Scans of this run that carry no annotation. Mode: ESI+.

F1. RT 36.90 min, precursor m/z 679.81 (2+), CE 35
316.113:13 478.238:3 517.828:3 527.265:16 565.413:6 604.261:3 622.350:27 631.212:7 661.941:8 662.832:4 719.284:4 737.395:26 794.364:3 814.513:3 815.454:3 832.520:39 881.518:3 1010.544:3 1025.564:8 1026.597:5 1043.584:100 1124.554:3

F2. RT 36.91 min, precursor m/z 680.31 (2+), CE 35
316.112:11 527.220:21 528.285:3 565.324:7 604.227:4 622.274:37 623.303:3 631.010:5 662.236:9 670.779:7 737.310:37 738.334:9 794.349:10 832.427:40 833.429:9 881.454:4 1025.521:6 1026.632:7 1043.467:100 1044.592:25 1124.588:3 1211.516:4

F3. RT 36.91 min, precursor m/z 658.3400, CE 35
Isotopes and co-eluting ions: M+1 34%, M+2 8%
223.168:1 245.175:13 252.151:2 255.127:2 279.862:2 283.116:1 297.044:10 351.229:13 368.033:8 369.135:1 378.859:3 386.310:11 396.266:34 414.312:100 445.195:2 511.240:1 596.490:1 608.703:2 620.548:2 640.289:2 649.293:2

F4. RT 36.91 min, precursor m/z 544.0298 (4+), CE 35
263.188:6 475.223:1 503.146:3 595.109:7 599.719:1 631.907:3 638.000:100 638.976:1 670.255:3 1801.230:5 1903.565:2 1916.011:1 1921.927:5 1929.325:2 1958.417:10 1960.119:1 1978.181:2 1979.642:2 1980.830:2 1985.432:2 1991.233:4 1997.888:2

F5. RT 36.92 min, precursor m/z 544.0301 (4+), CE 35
263.085:7 595.105:7 637.479:2 638.131:100 1902.256:3 1916.253:14 1921.159:3 1944.128:2 1955.215:3 1956.271:2 1957.682:25 1962.283:3 1971.787:4 1977.951:7 1979.612:7 1984.561:2 1985.775:3 1988.239:8 1989.854:13 1994.776:11 1998.859:8 1999.643:3

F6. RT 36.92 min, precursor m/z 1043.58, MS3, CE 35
394.319:3 462.268:6 604.430:4 605.236:4 622.333:8 650.378:5 695.545:3 718.296:5 747.557:3 791.398:4 792.324:6 809.386:5 814.451:13 832.393:100 860.495:6 861.765:3 896.286:5 990.255:7 1007.774:4 1008.479:12 1025.475:18 1026.517:24

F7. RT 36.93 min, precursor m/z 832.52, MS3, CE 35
406.269:8 448.394:10 449.199:10 452.619:8 478.247:11 484.259:17 537.354:9 547.245:9 553.389:8 562.425:18 580.981:16 604.401:27 605.320:11 622.489:18 640.316:15 650.347:15 667.390:42 668.310:14 685.472:11 796.275:11 814.390:100 815.492:32

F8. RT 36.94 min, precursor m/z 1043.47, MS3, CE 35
405.239:4 422.230:3 450.117:5 462.404:4 466.219:3 667.282:5 735.359:5 782.398:3 786.538:4 797.420:4 809.623:9 814.530:3 832.443:100 861.748:5 862.676:5 878.533:7 879.592:5 896.464:10 946.629:3 1008.376:3 1025.544:25 1026.541:17

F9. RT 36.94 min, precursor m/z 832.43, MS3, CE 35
279.066:17 313.385:20 365.498:23 466.519:46 484.364:81 498.142:28 535.489:48 537.130:15 571.573:23 581.634:20 605.266:15 622.415:20 632.443:47 637.285:19 650.201:34 667.321:54 668.380:53 685.409:29 761.243:21 779.227:45 814.463:92 815.416:100

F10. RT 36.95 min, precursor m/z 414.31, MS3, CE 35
128.943:2 241.154:2 283.173:2 297.057:15 301.136:1 329.317:3 351.257:8 355.436:1 368.281:14 369.809:1 379.062:6 386.218:33 396.297:100

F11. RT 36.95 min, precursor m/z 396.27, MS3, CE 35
225.956:3 297.206:26 351.070:16 368.249:100 377.841:17 378.963:24

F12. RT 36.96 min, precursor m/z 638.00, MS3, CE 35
203.230:5 376.410:3 527.556:5 557.577:3 560.482:7 564.626:28 565.234:3 566.508:12 567.158:8 570.583:100 585.335:4 588.479:4 594.126:5 594.992:9 599.321:41 599.976:10 600.692:5 605.462:3 607.997:4 612.873:7 622.695:22 628.471:64

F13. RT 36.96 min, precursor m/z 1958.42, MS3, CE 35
1838.695:7 1840.967:7 1844.690:7 1853.935:5 1856.302:5 1877.737:7 1882.343:8 1898.874:37 1900.562:8 1909.848:12 1910.906:17 1915.509:10 1916.930:7 1925.931:10 1933.333:24 1937.228:6 1940.667:8 1943.605:14 1948.017:6 1953.964:100 1955.791:14 1956.618:7

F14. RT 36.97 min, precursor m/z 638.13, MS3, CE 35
376.437:4 498.624:7 526.292:4 527.948:5 544.283:4 547.112:6 564.556:6 566.825:14 570.748:100 572.380:6 577.918:5 585.823:7 594.152:13 595.124:6 598.675:9 599.328:26 600.174:7 605.363:6 607.673:5 619.898:4 622.830:19 628.867:38

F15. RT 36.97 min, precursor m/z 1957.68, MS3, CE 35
1810.204:100 1812.390:5 1835.308:15 1857.352:8 1878.622:17 1903.151:12 1905.569:5 1908.500:7 1917.214:16 1925.209:20 1929.397:7 1932.606:10 1933.309:22 1935.910:15 1938.359:7 1940.650:10 1944.206:24 1945.410:70 1947.681:15 1949.401:33 1952.646:45 1954.992:14

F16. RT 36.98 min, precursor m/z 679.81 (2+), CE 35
316.037:15 413.174:3 527.176:19 565.221:10 588.461:3 597.331:4 604.285:6 622.244:36 661.904:4 719.397:5 737.535:39 794.400:13 807.520:4 814.467:5 815.604:5 832.502:46 881.542:8 946.640:3 1025.571:8 1026.494:4 1043.564:100 1211.699:4

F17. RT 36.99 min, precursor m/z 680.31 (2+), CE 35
316.086:11 527.210:15 565.335:7 605.238:3 622.271:26 623.248:3 662.083:10 670.814:5 719.367:4 737.367:30 738.366:4 794.472:6 814.530:3 832.482:37 833.479:4 881.495:4 1025.509:6 1026.515:4 1027.417:3 1043.514:100 1044.478:24 1124.615:3

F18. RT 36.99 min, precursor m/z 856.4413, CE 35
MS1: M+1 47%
284.114:1 397.251:2 496.272:4 593.370:3 610.520:11 643.384:100 692.407:6 709.376:21 801.399:1 821.325:5 831.536:2 838.427:4 839.386:1

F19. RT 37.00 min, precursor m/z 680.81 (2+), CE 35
316.091:13 527.259:15 528.239:9 565.442:7 604.383:7 622.297:35 623.305:15 662.601:16 671.540:10 737.359:26 738.386:24 795.452:7 832.443:29 833.434:27 881.482:5 1025.561:5 1026.540:10 1027.564:7 1043.469:62 1044.518:100 1045.562:8 1125.646:5

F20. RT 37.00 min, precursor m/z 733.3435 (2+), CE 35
444.258:37 517.820:6 649.377:13 652.342:15 653.903:9 658.281:67 660.207:21 667.377:43 679.309:5 682.874:5 689.542:7 694.717:10 714.900:14 718.068:4 722.034:23 723.798:8 842.359:9 860.458:28 884.493:9 1004.484:7 1022.510:100 1333.284:4

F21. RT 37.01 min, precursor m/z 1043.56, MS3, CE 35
462.372:3 562.759:2 566.716:3 569.440:2 605.138:8 622.222:2 677.424:3 678.376:3 684.987:2 695.414:2 773.444:3 809.647:9 814.493:6 832.409:100 861.496:7 878.747:4 896.643:3 990.500:3 1007.434:5 1008.545:6 1025.628:15 1026.556:17

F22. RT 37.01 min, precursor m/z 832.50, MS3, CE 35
457.061:11 478.455:18 484.268:29 547.412:13 569.208:12 580.054:17 581.358:28 586.381:29 594.388:14 598.188:69 604.221:14 605.444:22 622.497:36 650.191:14 667.678:24 668.371:24 700.190:17 771.638:11 779.432:19 796.531:30 814.581:100 815.467:60

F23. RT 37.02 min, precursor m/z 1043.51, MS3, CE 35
422.357:16 478.581:5 586.385:5 598.376:4 659.510:4 677.692:5 685.513:4 764.490:7 809.487:8 814.434:16 815.500:5 832.366:100 832.969:6 836.565:5 878.302:6 879.205:6 896.217:5 911.720:6 1007.562:6 1008.309:6 1025.478:10 1026.484:15

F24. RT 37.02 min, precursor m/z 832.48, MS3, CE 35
336.942:13 396.933:13 452.338:13 475.188:20 548.291:13 553.465:21 563.142:16 570.231:15 580.668:18 581.435:72 598.383:18 604.382:13 605.188:30 632.187:18 650.095:18 650.796:16 667.403:50 668.457:41 685.339:35 735.666:15 814.507:100 815.491:33

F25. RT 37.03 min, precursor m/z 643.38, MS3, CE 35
243.117:4 271.974:1 284.199:17 300.167:2 320.188:3 338.377:2 342.235:1 351.258:2 365.240:10 369.283:17 379.342:2 383.205:2 397.312:57 450.298:1 468.390:16 478.368:17 489.362:1 496.316:100 508.238:1 580.550:1 597.366:1 625.493:5

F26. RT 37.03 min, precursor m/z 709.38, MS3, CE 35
336.641:6 338.427:4 379.354:5 397.305:6 439.411:4 478.277:5 538.254:6 547.436:6 561.377:9 565.250:5 575.324:26 593.353:29 610.431:8 617.279:4 622.688:4 628.231:5 647.273:4 664.301:5 674.329:31 681.271:10 691.451:26 692.500:100

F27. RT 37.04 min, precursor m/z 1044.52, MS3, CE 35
596.049:6 678.320:5 679.547:6 717.784:12 775.229:6 798.667:10 809.467:6 815.396:7 832.456:10 833.522:100 835.404:7 844.745:8 878.427:6 879.604:10 880.581:10 897.169:6 946.576:8 947.629:8 991.159:6 1009.528:6 1026.541:42 1027.509:5

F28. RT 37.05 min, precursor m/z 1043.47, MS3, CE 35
462.545:4 541.499:2 581.395:2 598.323:3 622.497:4 660.189:7 668.412:2 695.358:3 735.267:3 792.215:10 809.513:6 814.464:9 815.653:4 832.425:100 843.371:2 878.607:4 879.644:7 896.492:5 991.594:3 1007.413:4 1025.529:18 1026.584:12

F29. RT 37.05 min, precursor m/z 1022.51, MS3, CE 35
283.576:3 452.465:11 680.385:4 693.664:20 698.805:17 710.495:15 748.634:11 776.148:16 778.710:6 806.446:85 824.599:10 978.700:12 986.638:30 1004.617:100

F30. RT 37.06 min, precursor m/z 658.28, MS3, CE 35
384.833:21 535.374:100

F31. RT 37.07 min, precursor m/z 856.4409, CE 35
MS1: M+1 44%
397.290:2 496.274:6 497.361:1 592.679:1 593.379:2 610.457:12 625.390:1 643.350:100 692.388:5 709.505:16 837.601:1 838.448:2 839.404:1

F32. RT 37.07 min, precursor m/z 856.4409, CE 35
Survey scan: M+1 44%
397.351:3 496.356:4 497.470:2 593.270:3 594.195:1 610.341:11 611.375:4 625.652:1 643.395:100 644.356:33 692.303:6 693.480:2 709.408:17 710.461:8 838.563:2

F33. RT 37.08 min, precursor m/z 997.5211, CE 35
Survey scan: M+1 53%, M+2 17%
472.319:3 524.407:8 552.463:8 569.424:48 623.236:2 639.496:3 649.400:2 653.399:2 656.401:48 732.300:3 734.441:6 752.405:12 760.262:2 785.446:11 837.509:3 847.484:25 865.473:100 866.130:2 901.970:2 979.401:12 980.412:8 981.014:2

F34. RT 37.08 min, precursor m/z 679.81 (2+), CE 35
316.190:11 527.255:22 565.206:11 571.739:5 604.353:8 617.594:6 622.297:43 631.031:12 661.572:10 662.479:11 667.757:11 737.400:30 783.859:6 794.518:7 814.507:6 832.411:51 837.990:5 855.073:5 1025.608:13 1026.446:6 1043.597:100 1211.549:5

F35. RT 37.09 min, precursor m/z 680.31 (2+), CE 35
316.070:12 527.124:22 528.378:4 565.266:14 604.280:6 622.284:42 623.258:8 653.336:6 662.144:10 667.692:6 737.442:31 738.541:14 794.453:16 832.409:36 833.419:5 840.030:5 881.431:5 1025.618:5 1026.600:8 1043.462:100 1044.553:26 1211.760:6

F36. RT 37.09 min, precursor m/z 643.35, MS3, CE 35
243.026:2 256.161:1 284.190:17 300.128:4 320.203:2 337.072:3 351.369:1 365.228:6 369.182:12 379.231:5 383.235:2 397.218:48 450.233:4 468.402:18 478.387:20 494.367:2 496.307:100 607.573:1 625.457:12

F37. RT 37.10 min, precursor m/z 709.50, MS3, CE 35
284.125:5 322.054:3 369.231:5 379.426:3 397.295:11 423.374:3 426.226:10 468.080:6 496.331:13 538.123:5 547.409:3 575.418:6 578.369:5 579.368:7 593.396:37 596.441:6 610.241:12 664.501:4 674.369:16 681.489:13 691.767:28 692.417:100

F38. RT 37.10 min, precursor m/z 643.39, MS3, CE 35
196.798:2 243.119:1 284.160:20 285.167:1 320.133:3 337.135:2 365.140:14 369.319:14 371.260:1 379.367:2 382.981:2 397.302:62 398.174:1 450.068:3 451.371:1 468.329:22 478.390:27 496.284:100 497.320:1 514.408:1 625.200:13

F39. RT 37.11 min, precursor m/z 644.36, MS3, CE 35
284.172:10 285.152:9 300.208:3 320.215:4 360.153:2 365.122:10 366.129:7 369.118:7 370.158:20 380.332:2 397.212:37 398.213:51 450.442:3 451.289:4 468.193:8 469.459:11 478.327:9 479.296:25 489.284:2 496.272:42 497.291:100 626.461:9

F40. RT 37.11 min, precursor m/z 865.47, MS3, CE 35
324.039:6 437.387:6 439.150:13 515.377:8 536.377:8 554.484:9 557.429:6 603.306:7 621.529:5 634.945:13 635.655:13 649.640:5 653.539:8 715.898:8 732.534:7 734.415:8 750.594:5 752.479:6 760.377:6 766.278:7 837.440:8 847.383:100

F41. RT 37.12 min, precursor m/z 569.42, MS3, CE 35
195.119:2 197.222:2 227.122:1 305.096:1 306.108:2 324.356:8 340.368:2 409.300:6 437.437:14 455.288:1 472.539:15 480.669:1 552.335:100

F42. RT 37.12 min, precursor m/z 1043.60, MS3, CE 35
422.132:10 484.321:27 622.633:17 659.058:17 717.225:7 774.745:34 809.781:86 832.534:100 874.466:11 896.468:8 1025.677:15 1026.388:8

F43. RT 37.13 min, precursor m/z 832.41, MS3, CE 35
466.268:100 634.163:66 667.634:83 668.688:56 727.765:74 814.713:39

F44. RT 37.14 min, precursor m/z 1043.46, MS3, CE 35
405.119:7 479.345:16 581.327:17 598.480:18 677.604:4 688.307:9 695.338:10 735.339:7 753.533:16 774.567:8 809.460:6 832.354:100 864.923:4 946.518:12 991.436:9 1025.329:6 1026.529:51

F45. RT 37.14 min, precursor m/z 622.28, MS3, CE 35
181.766:8 273.954:100 458.496:49 462.484:6 475.239:31 510.268:6 539.974:25 604.420:55 605.247:86

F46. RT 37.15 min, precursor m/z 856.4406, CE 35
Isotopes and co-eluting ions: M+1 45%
397.250:3 496.326:6 593.321:3 610.366:10 625.330:1 643.371:100 691.816:1 692.521:5 709.420:16 821.387:1 838.248:1

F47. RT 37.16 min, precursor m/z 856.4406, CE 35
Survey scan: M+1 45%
397.210:2 496.351:5 497.370:3 575.322:1 593.238:3 594.374:1 610.378:12 611.410:5 643.379:100 644.466:45 692.396:6 693.331:2 709.421:19 710.437:9 838.575:2

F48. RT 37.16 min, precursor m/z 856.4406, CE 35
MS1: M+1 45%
398.189:2 496.496:3 497.399:4 593.354:1 594.270:2 595.431:1 610.512:5 611.485:9 612.319:4 643.376:32 644.444:100 645.485:31 692.457:2 693.464:4 694.405:1 709.395:2 710.434:16 711.521:7 822.354:2 840.498:1

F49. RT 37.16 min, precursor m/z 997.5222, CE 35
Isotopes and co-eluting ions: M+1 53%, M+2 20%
411.165:2 437.430:4 480.303:3 490.412:3 522.347:3 524.540:4 552.231:15 569.445:41 621.483:3 622.834:4 656.337:25 734.326:4 752.507:9 760.436:3 767.403:2 785.337:8 847.647:18 865.501:100 933.326:4 942.969:7 979.555:10 980.335:7

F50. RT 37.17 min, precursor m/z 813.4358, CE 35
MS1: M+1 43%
300.108:1 312.295:4 318.146:3 387.220:2 496.444:7 510.589:3 528.343:68 551.465:3 569.396:5 579.306:20 597.414:100 627.349:4 731.645:10 741.308:5 759.495:1 764.381:1 777.553:4 779.570:2 789.460:6 795.534:10 800.900:3 801.597:2

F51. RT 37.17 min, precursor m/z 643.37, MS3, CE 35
213.062:1 243.071:2 284.113:21 300.182:2 320.217:3 342.273:1 351.431:1 365.184:9 369.269:17 379.239:3 397.252:58 399.169:1 450.332:6 451.531:1 468.383:16 478.379:27 496.297:100 508.262:3 514.546:2 607.344:1 625.434:13

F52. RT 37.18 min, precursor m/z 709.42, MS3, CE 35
397.157:6 398.388:3 426.406:6 451.471:4 468.395:5 477.375:6 478.427:8 496.286:7 533.269:7 534.213:7 547.226:5 579.393:4 593.367:27 596.532:4 610.438:26 631.737:3 646.279:4 664.242:9 674.364:19 681.550:10 691.925:40 692.534:100

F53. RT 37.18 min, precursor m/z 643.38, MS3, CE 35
213.081:1 243.021:1 247.264:1 284.187:21 300.204:2 320.139:4 337.208:2 365.154:8 369.224:13 379.285:3 397.241:53 450.397:3 468.289:18 478.375:22 496.304:100 508.265:2 514.457:1 607.267:2 625.447:13

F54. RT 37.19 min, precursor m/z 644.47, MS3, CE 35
256.340:2 284.011:12 285.178:8 300.123:2 365.317:7 366.265:9 369.353:6 370.344:12 397.342:29 398.344:33 400.103:4 450.218:3 451.322:5 468.576:8 469.374:20 478.375:7 479.298:18 496.332:29 497.382:100 547.178:2 608.334:3 626.437:12

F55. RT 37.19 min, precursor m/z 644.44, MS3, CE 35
284.057:24 285.236:12 300.343:3 352.486:3 365.119:4 365.956:8 366.560:5 369.359:8 370.179:10 380.133:5 397.249:21 398.358:51 451.433:4 452.252:3 468.296:3 469.246:17 479.352:21 494.236:3 496.329:23 497.398:100 598.588:6 626.334:24

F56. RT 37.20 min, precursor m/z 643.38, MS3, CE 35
243.637:3 262.944:2 284.148:28 285.429:2 300.153:1 324.518:5 342.064:1 365.256:4 369.351:2 379.384:5 397.342:100 427.177:1 450.310:7 468.529:11 478.357:28 479.298:2 496.207:62 497.527:2 508.267:10 545.938:4 625.464:4 626.354:2

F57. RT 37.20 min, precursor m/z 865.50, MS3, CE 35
324.180:7 342.397:3 409.363:3 411.297:10 436.836:5 437.484:3 508.327:5 536.379:5 623.763:8 641.178:4 649.473:14 667.509:5 681.465:4 714.684:4 718.546:14 732.280:9 734.398:12 736.213:12 820.541:7 836.938:6 837.592:6 847.574:100

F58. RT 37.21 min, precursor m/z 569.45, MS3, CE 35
237.254:2 311.719:4 324.353:11 340.497:4 409.350:5 437.395:18 454.377:1 455.412:8 472.479:10 534.085:3 551.383:4 552.438:100

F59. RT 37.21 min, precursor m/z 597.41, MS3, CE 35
228.907:4 269.883:3 288.189:3 294.334:7 310.186:5 312.335:5 326.073:3 369.363:6 387.192:11 427.414:5 437.193:4 455.339:4 480.335:10 498.201:14 508.357:5 528.117:5 549.384:6 551.360:11 553.193:3 561.373:6 569.463:7 579.369:100

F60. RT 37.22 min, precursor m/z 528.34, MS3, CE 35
199.119:4 211.225:9 215.285:2 217.064:37 231.226:3 256.503:7 268.281:7 294.296:4 300.152:16 312.202:99 318.131:73 340.394:3 365.290:2 391.103:6 409.384:2 436.993:1 484.244:2 492.011:7 510.428:100

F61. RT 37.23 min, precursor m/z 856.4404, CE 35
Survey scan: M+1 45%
397.218:2 496.391:4 497.277:2 593.406:3 610.414:12 611.410:3 643.389:100 644.398:33 692.320:5 693.353:2 709.456:19 710.556:6 821.331:2 838.411:1 839.361:1

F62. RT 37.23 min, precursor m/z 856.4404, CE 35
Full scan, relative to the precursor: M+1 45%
397.277:2 398.409:2 496.317:3 497.318:6 498.365:3 576.400:2 594.265:1 595.542:2 610.402:3 611.320:10 612.341:5 643.424:31 644.380:100 645.383:41 682.470:1 692.426:2 693.372:5 694.382:4 709.495:4 710.429:19 711.331:12 840.409:3

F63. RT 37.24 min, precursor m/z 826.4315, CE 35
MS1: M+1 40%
307.229:8 325.353:16 405.180:7 422.231:7 462.290:13 484.313:18 502.342:100 507.360:22 535.383:38 575.473:10 592.287:24 598.130:21 616.363:44 644.461:19 651.672:7 661.405:25 679.489:23 695.349:10 713.518:41 790.473:8 808.405:74 809.539:29

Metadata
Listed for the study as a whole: food metagenome, blank sample
Instrument: LTQ-FT (Thermo Fisher Scientific)
This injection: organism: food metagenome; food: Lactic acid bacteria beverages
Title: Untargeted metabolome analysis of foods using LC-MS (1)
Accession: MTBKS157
